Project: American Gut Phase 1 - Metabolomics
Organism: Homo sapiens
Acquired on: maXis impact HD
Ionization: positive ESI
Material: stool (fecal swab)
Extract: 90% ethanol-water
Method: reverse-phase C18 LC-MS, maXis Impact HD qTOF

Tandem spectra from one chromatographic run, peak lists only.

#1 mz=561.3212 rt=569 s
| m/z | rel. int. |
|---|---|
| 124.0917 | 14 |
| 147.0673 | 8 |
| 174.0571 | 8 |
| 208.9261 | 8 |
| 248.1654 | 7 |
| 251.1597 | 7 |
| 282.2792 | 22 |
| 299.3083 | 8 |
| 307.2442 | 9 |
| 310.3098 | 68 |
| 327.3465 | 12 |
| 515.3237 | 13 |
| 559.2115 | 8 |
| 559.3221 | 9 |
| 559.3854 | 100 |
| 559.4560 | 11 |
| 559.5204 | 23 |
| 561.3186 | 79 |

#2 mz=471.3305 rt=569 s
| m/z | rel. int. |
|---|---|
| 89.0655 | 8 |
| 133.0303 | 4 |
| 190.9027 | 4 |
| 300.0641 | 3 |
| 307.0486 | 5 |
| 348.2531 | 4 |
| 356.9190 | 3 |
| 363.1729 | 5 |
| 363.2532 | 3 |
| 411.0544 | 3 |
| 428.9774 | 5 |
| 451.3528 | 3 |
| 455.3387 | 3 |
| 468.3501 | 5 |
| 469.2848 | 7 |
| 469.3499 | 8 |
| 469.4164 | 4 |
| 471.3330 | 100 |

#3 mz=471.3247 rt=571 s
| m/z | rel. int. |
|---|---|
| 87.0536 | 3 |
| 95.0834 | 5 |
| 115.0750 | 4 |
| 154.1314 | 5 |
| 162.9995 | 3 |
| 241.2660 | 2 |
| 256.2893 | 5 |
| 284.1575 | 4 |
| 431.9832 | 3 |
| 432.0120 | 3 |
| 452.3850 | 5 |
| 468.5280 | 4 |
| 469.3181 | 3 |
| 471.3266 | 100 |

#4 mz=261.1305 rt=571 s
| m/z | rel. int. |
|---|---|
| 90.9772 | 4 |
| 109.1029 | 3 |
| 147.0625 | 5 |
| 160.1089 | 4 |
| 193.0916 | 3 |
| 202.0838 | 7 |
| 219.0545 | 3 |
| 234.0838 | 4 |
| 259.1473 | 3 |
| 261.1314 | 100 |

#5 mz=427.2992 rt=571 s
| m/z | rel. int. |
|---|---|
| 97.0820 | 3 |
| 127.1458 | 3 |
| 153.0536 | 4 |
| 190.8979 | 5 |
| 205.1586 | 2 |
| 257.2479 | 4 |
| 258.8898 | 3 |
| 282.7169 | 4 |
| 319.3009 | 2 |
| 337.3300 | 3 |
| 343.1700 | 4 |
| 353.2852 | 3 |
| 385.1682 | 3 |
| 425.3687 | 4 |
| 427.3022 | 100 |

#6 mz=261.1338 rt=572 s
| m/z | rel. int. |
|---|---|
| 111.1145 | 6 |
| 132.0452 | 6 |
| 148.0497 | 5 |
| 244.1248 | 3 |
| 246.0561 | 4 |
| 261.1299 | 100 |

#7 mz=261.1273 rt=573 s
| m/z | rel. int. |
|---|---|
| 132.0465 | 68 |
| 143.0833 | 51 |
| 145.1004 | 80 |
| 148.0923 | 83 |
| 177.0944 | 100 |
| 181.0040 | 98 |
| 199.0137 | 71 |
| 217.1129 | 61 |
| 259.0775 | 61 |

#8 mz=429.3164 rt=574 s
| m/z | rel. int. |
|---|---|
| 95.0871 | 9 |
| 115.0764 | 12 |
| 138.1029 | 8 |
| 165.0938 | 7 |
| 236.9873 | 7 |
| 247.1621 | 8 |
| 287.0693 | 8 |
| 302.2903 | 7 |
| 311.0003 | 8 |
| 311.2200 | 7 |
| 311.2961 | 16 |
| 324.3326 | 10 |
| 331.2563 | 10 |
| 383.3528 | 6 |
| 415.2040 | 7 |
| 427.1601 | 7 |
| 427.2477 | 17 |
| 427.3072 | 100 |

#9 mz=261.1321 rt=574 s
| m/z | rel. int. |
|---|---|
| 115.0462 | 4 |
| 215.1394 | 2 |
| 216.0656 | 4 |
| 233.1349 | 3 |
| 257.8705 | 3 |
| 259.0892 | 3 |
| 261.1313 | 100 |

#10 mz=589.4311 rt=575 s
| m/z | rel. int. |
|---|---|
| 85.1026 | 19 |
| 133.0840 | 16 |
| 190.9018 | 10 |
| 192.8953 | 11 |
| 198.1097 | 9 |
| 201.0107 | 9 |
| 206.9715 | 10 |
| 300.0455 | 11 |
| 310.3097 | 25 |
| 327.3384 | 18 |
| 457.3156 | 9 |
| 586.3156 | 11 |
| 586.3825 | 10 |
| 587.3288 | 11 |
| 587.3804 | 12 |
| 587.4193 | 15 |
| 587.4940 | 15 |
| 587.5532 | 100 |

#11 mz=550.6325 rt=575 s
| m/z | rel. int. |
|---|---|
| 85.0980 | 2 |
| 203.1760 | 3 |
| 214.9514 | 2 |
| 215.0640 | 2 |
| 218.1008 | 2 |
| 298.3507 | 9 |
| 323.1151 | 3 |
| 458.7939 | 2 |
| 479.3184 | 3 |
| 492.4334 | 2 |
| 544.7106 | 2 |
| 546.7621 | 3 |
| 547.3799 | 3 |
| 547.4108 | 2 |
| 547.5031 | 2 |
| 548.3775 | 5 |
| 548.6055 | 2 |
| 550.6271 | 100 |

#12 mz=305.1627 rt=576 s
| m/z | rel. int. |
|---|---|
| 91.0543 | 57 |
| 135.1165 | 43 |
| 213.2379 | 63 |
| 260.1275 | 54 |
| 264.9640 | 46 |
| 280.9203 | 46 |
| 303.1502 | 100 |
